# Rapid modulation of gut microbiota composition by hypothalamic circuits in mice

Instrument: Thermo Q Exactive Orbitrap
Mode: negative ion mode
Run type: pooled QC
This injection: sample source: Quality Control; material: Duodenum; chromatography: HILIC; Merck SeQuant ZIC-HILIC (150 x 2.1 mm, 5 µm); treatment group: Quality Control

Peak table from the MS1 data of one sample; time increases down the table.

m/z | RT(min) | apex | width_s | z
386.2042 | 9.98 | 4.2e5 | 13 | -
333.1223 | 9.98 | 3.3e5 | 9 | -
365.1595 | 9.98 | 2.4e5 | 16 | -
531.2779 | 9.98 | 1.6e5 | 9 | -
430.2305 | 9.98 | 1.3e5 | 28 | -
179.0680 | 10.03 | 1.5e5 | 16 | -
200.0937 | 10.03 | 5.7e4 | 67 | -
251.1037 | 10.08 | 9.5e5 | 9 | -
245.9843 | 10.08 | 8.5e5 | 25 | -
140.9873 | 10.08 | 6.5e5 | 64 | -
249.0916 | 10.08 | 3.7e5 | 13 | -
409.1860 | 10.08 | 3.7e5 | 13 | -
182.0467 | 10.08 | 3.3e5 | 9 | -
133.0114 | 10.08 | 2.7e5 | 28 | -
190.9293 | 10.08 | 1.9e5 | 57 | -
390.8704 | 10.08 | 1.6e5 | 22 | -
471.2571 | 10.08 | 1.4e5 | 16 | -
122.0261 | 10.08 | 8.9e4 | 111 | -
188.0937 | 10.08 | 6.9e4 | 38 | -
177.0349 | 10.08 | 6.0e4 | 38 | -
351.1441 | 10.14 | 8.0e5 | 13 | 1
389.2043 | 10.14 | 2.6e5 | 32 | -
378.1636 | 10.14 | 2.2e5 | 19 | -
273.0200 | 10.14 | 2.0e5 | 35 | -
346.1622 | 10.14 | 1.6e5 | 16 | -
360.1779 | 10.14 | 1.4e5 | 22 | -
102.9578 | 10.14 | 1.2e5 | 35 | -
431.2146 | 10.14 | 1.1e5 | 22 | -
116.0083 | 10.14 | 1.0e5 | 70 | -
114.0208 | 10.14 | 9.8e4 | 25 | -
133.0245 | 10.14 | 5.0e4 | 32 | -
487.2513 | 10.19 | 5.8e5 | 13 | -
91.0277 | 10.19 | 3.0e5 | 28 | -
400.2205 | 10.19 | 1.9e5 | 13 | -
472.2406 | 10.19 | 1.5e5 | 9 | -
157.9323 | 10.19 | 1.0e5 | 44 | -
435.1888 | 10.19 | 1.0e5 | 22 | -
436.1958 | 10.19 | 7.9e4 | 19 | -
175.9428 | 10.19 | 6.1e4 | 22 | -
142.9451 | 10.19 | 4.5e4 | 22 | -
104.9550 | 10.19 | 3.9e4 | 22 | -
232.9315 | 10.24 | 1.0e6 | 32 | 1
360.0716 | 10.24 | 8.8e5 | 13 | -
244.1304 | 10.24 | 6.4e5 | 13 | -
254.0154 | 10.24 | 5.9e5 | 25 | -
71.0139 | 10.24 | 4.8e5 | 22 | -
405.1451 | 10.24 | 4.3e5 | 9 | -
187.8617 | 10.24 | 4.2e5 | 22 | -
345.1782 | 10.24 | 3.1e5 | 25 | -
80.9778 | 10.24 | 2.9e5 | 38 | -
189.8589 | 10.24 | 2.7e5 | 22 | -
280.1068 | 10.24 | 2.1e5 | 16 | -
186.9347 | 10.24 | 2.1e5 | 28 | -
381.1542 | 10.24 | 1.5e5 | 16 | -
325.0414 | 10.24 | 9.0e4 | 16 | -
302.0731 | 10.24 | 8.8e4 | 25 | -
356.1053 | 10.24 | 8.0e4 | 16 | -
185.9483 | 10.24 | 7.8e4 | 32 | -
137.0256 | 10.24 | 5.9e4 | 35 | -
177.9140 | 10.24 | 5.1e4 | 19 | -
186.0780 | 10.24 | 4.6e4 | 57 | -
133.0573 | 10.24 | 4.5e4 | 25 | -
229.9375 | 10.29 | 5.6e5 | 28 | -
158.8478 | 10.29 | 3.9e5 | 28 | -
256.0285 | 10.29 | 3.7e5 | 13 | -
221.9033 | 10.29 | 3.3e5 | 25 | -
233.9303 | 10.29 | 3.2e5 | 28 | -
184.9935 | 10.29 | 2.2e5 | 16 | -
203.9373 | 10.29 | 1.9e5 | 25 | -
258.8188 | 10.29 | 1.3e5 | 22 | -
256.8220 | 10.29 | 1.0e5 | 19 | -
198.8091 | 10.29 | 1.0e5 | 19 | -
253.0136 | 10.29 | 8.9e4 | 19 | -
261.8130 | 10.29 | 8.4e4 | 19 | -
127.0050 | 10.29 | 7.9e4 | 67 | -
414.2362 | 10.29 | 6.2e4 | 19 | -
501.2678 | 10.29 | 5.6e4 | 25 | -
451.2699 | 10.29 | 5.1e4 | 67 | -
178.9781 | 10.29 | 4.8e4 | 28 | -
236.9714 | 10.35 | 7.2e5 | 16 | -
195.0517 | 10.35 | 6.9e5 | 41 | 1
245.1143 | 10.35 | 5.1e5 | 13 | -
259.8159 | 10.35 | 4.7e5 | 19 | -
138.9719 | 10.35 | 3.8e5 | 10 | -
332.1252 | 10.35 | 3.4e5 | 13 | -
239.0775 | 10.35 | 2.1e5 | 32 | -
210.9837 | 10.35 | 2.0e5 | 44 | -
96.9611 | 10.35 | 2.0e5 | 19 | -
100.9470 | 10.35 | 1.8e5 | 13 | -
193.8162 | 10.35 | 1.7e5 | 25 | -
425.1809 | 10.35 | 1.7e5 | 22 | -
513.2675 | 10.35 | 1.6e5 | 25 | -
188.9427 | 10.35 | 1.2e5 | 41 | -
219.8460 | 10.35 | 1.2e5 | 19 | -
150.9989 | 10.35 | 1.2e5 | 67 | -
161.0103 | 10.35 | 1.0e5 | 25 | -
253.8268 | 10.35 | 8.9e4 | 19 | -
398.2050 | 10.35 | 7.7e4 | 13 | -
183.0053 | 10.35 | 7.3e4 | 57 | -
138.0208 | 10.35 | 6.9e4 | 73 | -
